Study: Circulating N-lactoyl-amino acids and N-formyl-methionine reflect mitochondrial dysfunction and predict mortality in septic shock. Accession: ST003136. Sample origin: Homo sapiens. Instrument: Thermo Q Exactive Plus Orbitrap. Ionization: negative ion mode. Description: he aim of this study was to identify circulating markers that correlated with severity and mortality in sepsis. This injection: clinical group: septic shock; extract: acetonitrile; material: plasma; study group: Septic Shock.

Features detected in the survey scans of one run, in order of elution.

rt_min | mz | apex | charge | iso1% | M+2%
4.39 | 276.018 | 3.1e5 | - | - | -
4.39 | 613.360 | 2.4e5 | 1 | 34 | -
4.39 | 154.062 | 1.7e5 | - | - | -
4.39 | 265.019 | 1.5e5 | - | - | -
4.39 | 204.998 | 1.3e5 | - | - | -
4.39 | 98.949 | 1.1e5 | - | - | -
4.39 | 280.071 | 9.7e4 | - | - | -
4.39 | 102.056 | 8.8e4 | - | - | -
4.39 | 207.088 | 8.1e4 | - | - | -
4.39 | 347.022 | 5.6e4 | - | - | -
4.39 | 300.040 | 5.3e4 | - | - | -
4.39 | 125.900 | 5.0e4 | - | - | -
4.39 | 267.994 | 4.7e4 | - | - | -
4.39 | 158.939 | 4.7e4 | - | - | -
4.39 | 298.933 | 4.2e4 | - | - | -
4.39 | 226.980 | 4.1e4 | - | - | -
4.39 | 304.017 | 3.0e4 | - | - | -
4.41 | 158.082 | 2.5e5 | - | - | -
4.41 | 216.088 | 1.5e5 | - | - | -
4.41 | 261.029 | 1.2e5 | - | - | -
4.41 | 225.113 | 1.1e5 | - | - | -
4.41 | 177.077 | 1.1e5 | - | - | -
4.41 | 414.096 | 9.4e4 | - | - | -
4.41 | 203.093 | 6.7e4 | - | - | -
4.41 | 127.040 | 6.6e4 | - | - | -
4.41 | 143.916 | 6.2e4 | - | - | -
4.41 | 369.004 | 5.2e4 | - | - | -
4.41 | 156.067 | 5.1e4 | - | - | -
4.41 | 322.978 | 4.4e4 | - | - | -
4.41 | 195.906 | 4.4e4 | - | - | -
4.41 | 223.009 | 4.1e4 | - | - | -
4.41 | 122.000 | 4.0e4 | - | - | -
4.41 | 157.062 | 3.3e4 | - | - | -
4.43 | 131.091 | 5.7e5 | - | - | -
4.43 | 142.051 | 5.6e5 | - | - | -
4.43 | 194.906 | 1.8e5 | - | - | -
4.43 | 233.026 | 1.5e5 | - | - | -
4.43 | 195.064 | 1.4e5 | - | - | -
4.43 | 155.108 | 1.0e5 | - | - | -
4.43 | 201.077 | 9.1e4 | - | - | -
4.43 | 201.027 | 7.0e4 | - | - | -
4.43 | 138.023 | 5.8e4 | - | - | -
4.43 | 219.078 | 5.7e4 | - | - | -
4.43 | 262.956 | 5.3e4 | - | - | -
4.43 | 238.968 | 3.7e4 | - | - | -
4.43 | 416.093 | 3.0e4 | - | - | -
4.45 | 172.958 | 1.4e5 | - | - | -
4.45 | 172.062 | 1.4e5 | - | - | -
4.45 | 174.077 | 7.0e4 | - | - | -
4.45 | 117.929 | 6.5e4 | - | - | -
4.45 | 119.947 | 5.9e4 | - | - | -
4.45 | 210.932 | 5.7e4 | - | - | -
4.45 | 164.978 | 5.3e4 | - | - | -
4.45 | 304.940 | 4.2e4 | - | - | -
4.45 | 200.987 | 3.8e4 | - | - | -
4.45 | 368.977 | 3.7e4 | - | - | -
4.45 | 213.078 | 2.9e4 | - | - | -
4.47 | 346.089 | 9.1e5 | 1 | 11 | -
4.47 | 212.024 | 1.8e5 | - | - | -
4.47 | 181.037 | 1.1e5 | - | - | -
4.47 | 146.082 | 1.1e5 | - | - | -
4.47 | 100.986 | 9.7e4 | - | - | -
4.47 | 259.082 | 7.8e4 | - | - | -
4.47 | 300.084 | 6.5e4 | - | - | -
4.47 | 220.945 | 5.3e4 | - | - | -
4.47 | 223.098 | 4.9e4 | - | - | -
4.47 | 344.959 | 4.7e4 | - | - | -
4.47 | 197.082 | 4.0e4 | - | - | -
4.47 | 320.971 | 3.9e4 | - | - | -
4.47 | 280.979 | 3.8e4 | - | - | -
4.49 | 181.010 | 4.3e5 | - | - | -
4.49 | 161.046 | 3.6e5 | 1 | 17 | -
4.49 | 152.996 | 2.6e5 | - | - | -
4.49 | 246.981 | 2.0e5 | - | - | -
4.49 | 84.951 | 1.9e5 | - | - | -
4.49 | 204.971 | 1.5e5 | - | - | -
4.49 | 193.035 | 8.9e4 | - | - | -
4.49 | 245.039 | 7.8e4 | - | - | -
4.49 | 286.974 | 7.8e4 | - | - | -
4.49 | 328.046 | 6.1e4 | - | - | -
4.49 | 345.016 | 5.2e4 | - | - | -
4.49 | 270.943 | 3.8e4 | - | - | -
4.49 | 224.934 | 3.3e4 | - | - | -
4.51 | 260.023 | 7.8e5 | - | - | -
4.51 | 231.068 | 7.6e5 | - | - | -
4.51 | 354.141 | 5.9e5 | - | - | -
4.51 | 85.005 | 5.2e5 | - | - | -
4.51 | 249.079 | 4.4e5 | 1 | 9 | -
4.51 | 99.007 | 3.5e5 | - | - | -
4.51 | 282.006 | 3.0e5 | - | - | -
4.51 | 283.078 | 2.9e5 | - | - | -
4.51 | 124.002 | 2.8e5 | - | - | -
4.51 | 211.082 | 2.6e5 | - | - | -
4.51 | 381.152 | 2.6e5 | - | - | -
4.51 | 230.072 | 2.0e5 | - | - | -
4.51 | 223.020 | 1.7e5 | - | - | -
4.51 | 155.033 | 1.6e5 | - | - | -
4.51 | 215.054 | 1.4e5 | - | - | -
4.51 | 220.083 | 1.1e5 | - | - | -
4.51 | 263.013 | 1.0e5 | - | - | -
4.51 | 248.083 | 9.9e4 | - | - | -
4.51 | 237.025 | 8.3e4 | - | - | -
4.51 | 328.984 | 8.0e4 | - | - | -
4.51 | 252.089 | 8.0e4 | - | - | -
4.51 | 236.971 | 7.8e4 | - | - | -
4.51 | 255.035 | 7.8e4 | - | - | -
4.51 | 305.024 | 7.4e4 | - | - | -
4.51 | 157.037 | 5.9e4 | - | - | -
4.51 | 200.043 | 5.8e4 | - | - | -
4.51 | 304.044 | 5.5e4 | - | - | -
4.51 | 536.135 | 5.2e4 | - | - | -
4.51 | 280.104 | 3.6e4 | - | - | -
4.51 | 198.976 | 3.0e4 | - | - | -
4.53 | 137.036 | 4.1e5 | - | - | -
4.53 | 311.116 | 3.0e5 | - | - | -
4.53 | 234.976 | 1.6e5 | - | - | -
4.53 | 290.034 | 1.5e5 | - | - | -
4.53 | 102.056 | 1.4e5 | - | - | -
4.53 | 199.059 | 1.3e5 | - | - | -
4.53 | 220.021 | 1.1e5 | - | - | -
4.53 | 215.129 | 9.6e4 | - | - | -
4.53 | 93.046 | 8.7e4 | - | - | -
4.53 | 321.100 | 8.2e4 | - | - | -
4.53 | 116.934 | 5.0e4 | - | - | -
4.53 | 309.100 | 3.9e4 | - | - | -
4.53 | 158.989 | 3.9e4 | - | - | -
4.53 | 126.056 | 3.6e4 | - | - | -
4.55 | 279.089 | 6.6e5 | - | - | -
4.55 | 258.075 | 3.7e5 | - | - | -
4.55 | 337.125 | 3.3e5 | - | - | -
4.55 | 222.135 | 3.0e5 | - | - | -
4.55 | 138.017 | 3.0e5 | - | - | -
4.55 | 176.056 | 2.4e5 | - | - | -
4.55 | 173.026 | 2.0e5 | - | - | -
4.55 | 278.093 | 1.6e5 | - | - | -
4.55 | 369.134 | 1.6e5 | - | - | -
4.55 | 339.110 | 1.1e5 | - | - | -
4.55 | 261.079 | 1.0e5 | - | - | -
4.55 | 150.040 | 9.6e4 | - | - | -
4.55 | 300.112 | 7.8e4 | - | - | -
4.55 | 239.093 | 7.7e4 | - | - | -
4.55 | 506.124 | 5.5e4 | - | - | -
4.57 | 217.053 | 5.9e5 | - | - | -
4.57 | 340.125 | 5.5e5 | 1 | 15 | -
4.57 | 247.063 | 5.0e5 | - | - | -
4.57 | 203.037 | 3.4e5 | - | - | -
4.57 | 296.099 | 3.0e5 | - | - | -
4.57 | 307.084 | 3.0e5 | - | - | -
4.57 | 342.141 | 2.5e5 | - | - | -
4.57 | 365.120 | 2.3e5 | - | - | -
4.57 | 120.997 | 1.9e5 | - | - | -
4.57 | 216.056 | 1.4e5 | - | - | -
4.57 | 318.997 | 1.2e5 | - | - | -
4.57 | 498.014 | 1.1e5 | - | - | -
4.57 | 367.136 | 1.0e5 | - | - | -
4.57 | 362.084 | 1.0e5 | - | - | -
4.57 | 371.149 | 9.9e4 | - | - | -
4.57 | 260.072 | 9.6e4 | - | - | -
4.57 | 339.141 | 9.2e4 | - | - | -
4.57 | 175.039 | 8.9e4 | - | - | -
4.57 | 155.046 | 6.7e4 | - | - | -
4.57 | 132.030 | 6.7e4 | - | - | -
4.57 | 301.060 | 6.2e4 | - | - | -
4.57 | 516.024 | 5.9e4 | - | - | -
4.59 | 102.020 | 9.1e5 | - | - | -
4.59 | 222.098 | 5.3e5 | 1 | 7 | -
4.59 | 299.098 | 4.8e5 | 1 | 14 | -
4.59 | 82.030 | 3.8e5 | - | - | -
4.59 | 223.009 | 3.4e5 | - | - | -
4.59 | 430.005 | 2.2e5 | - | - | -
4.59 | 172.062 | 2.1e5 | - | - | -
4.59 | 811.047 | 1.8e5 | 1 | 32 | -
4.59 | 88.004 | 1.7e5 | - | - | -
4.59 | 145.031 | 1.3e5 | - | - | -
4.59 | 265.056 | 1.2e5 | - | - | -
4.59 | 114.936 | 1.0e5 | - | - | -
4.59 | 88.997 | 9.8e4 | - | - | -
4.59 | 432.002 | 9.8e4 | - | - | -
4.59 | 222.012 | 9.2e4 | - | - | -
4.59 | 484.060 | 8.3e4 | - | - | -
4.59 | 113.061 | 5.0e4 | - | - | -
4.59 | 127.897 | 3.9e4 | - | - | -
4.61 | 147.066 | 7.9e5 | - | - | -
4.61 | 410.060 | 5.7e5 | 1 | 17 | 8
4.61 | 157.051 | 4.5e5 | - | - | -
4.61 | 195.035 | 2.6e5 | - | - | -
4.61 | 171.041 | 2.6e5 | - | - | -
4.61 | 168.012 | 2.4e5 | - | - | -
4.61 | 132.997 | 2.1e5 | - | - | -
4.61 | 163.008 | 2.1e5 | - | - | -
4.61 | 208.006 | 1.8e5 | - | - | -
4.61 | 259.013 | 1.7e5 | - | - | -
4.61 | 874.153 | 1.6e5 | 1 | 45 | 32
4.61 | 211.001 | 1.4e5 | - | - | -
4.61 | 205.072 | 1.3e5 | - | - | -
4.61 | 440.034 | 1.1e5 | - | - | -
4.61 | 100.041 | 9.8e4 | - | - | -
4.61 | 302.661 | 9.0e4 | - | - | -
4.61 | 89.053 | 8.3e4 | - | - | -
4.61 | 522.124 | 7.7e4 | - | - | -
